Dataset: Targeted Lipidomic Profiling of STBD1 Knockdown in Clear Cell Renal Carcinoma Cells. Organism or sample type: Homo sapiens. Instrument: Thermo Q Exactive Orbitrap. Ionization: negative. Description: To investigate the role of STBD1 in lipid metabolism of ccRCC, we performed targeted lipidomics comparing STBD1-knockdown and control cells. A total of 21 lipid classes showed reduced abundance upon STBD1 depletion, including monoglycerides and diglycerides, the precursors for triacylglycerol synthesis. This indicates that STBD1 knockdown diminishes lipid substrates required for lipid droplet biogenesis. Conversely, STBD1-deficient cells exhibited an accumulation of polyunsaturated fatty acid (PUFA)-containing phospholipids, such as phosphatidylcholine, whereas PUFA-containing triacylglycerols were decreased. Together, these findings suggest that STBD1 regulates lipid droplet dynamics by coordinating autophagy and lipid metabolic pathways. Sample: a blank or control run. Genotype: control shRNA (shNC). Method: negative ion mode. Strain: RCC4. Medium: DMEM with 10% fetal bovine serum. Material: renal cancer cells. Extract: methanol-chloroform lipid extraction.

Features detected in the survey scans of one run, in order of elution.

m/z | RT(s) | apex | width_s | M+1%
864.5749 | 638 | 2.9e4 | 16 | -
289.8857 | 638 | 2.8e4 | 49 | -
1610.1799 | 638 | 2.4e4 | 13 | -
225.9599 | 638 | 2.2e4 | 11 | -
485.3487 | 638 | 2.1e4 | 37 | -
272.2314 | 638 | 1.8e4 | 11 | -
1663.1912 | 638 | 1.7e4 | 10 | -
208.1529 | 638 | 1.7e4 | 10 | -
233.9304 | 638 | 1.7e4 | 88 | -
205.0504 | 638 | 1.7e4 | 19 | -
223.0971 | 638 | 1.6e4 | 6 | -
1004.5407 | 638 | 1.5e4 | 18 | -
1620.2160 | 640 | 8.4e4 | 10 | 137
836.5417 | 640 | 7.7e4 | 10 | 53
1688.2026 | 640 | 6.2e4 | 10 | 98
946.5868 | 640 | 5.1e4 | 14 | 74
923.6487 | 640 | 4.1e4 | 14 | 70
1166.5274 | 640 | 3.7e4 | 14 | 65
248.8103 | 640 | 3.4e4 | 14 | -
1063.5907 | 640 | 3.0e4 | 14 | -
335.8912 | 640 | 2.9e4 | 44 | -
230.9556 | 640 | 2.1e4 | 70 | -
1023.5335 | 640 | 2.0e4 | 13 | -
309.1712 | 640 | 1.9e4 | 60 | -
1163.5201 | 640 | 1.9e4 | 13 | 109
283.1554 | 640 | 1.8e4 | 11 | -
849.5981 | 642 | 1.1e5 | 14 | 64
829.6456 | 642 | 9.5e4 | 13 | 60
1026.5410 | 642 | 9.2e4 | 14 | 57
1030.5526 | 642 | 8.1e4 | 13 | 49
239.9029 | 642 | 7.6e4 | 24 | -
917.5838 | 642 | 6.7e4 | 14 | 61
916.5785 | 642 | 5.3e4 | 14 | -
738.5454 | 642 | 5.0e4 | 11 | -
249.1381 | 642 | 3.6e4 | 14 | -
1091.5210 | 642 | 2.9e4 | 13 | -
1714.2207 | 642 | 2.7e4 | 11 | -
299.2231 | 642 | 2.6e4 | 14 | -
799.6071 | 642 | 2.6e4 | 16 | -
897.6337 | 642 | 2.4e4 | 8 | -
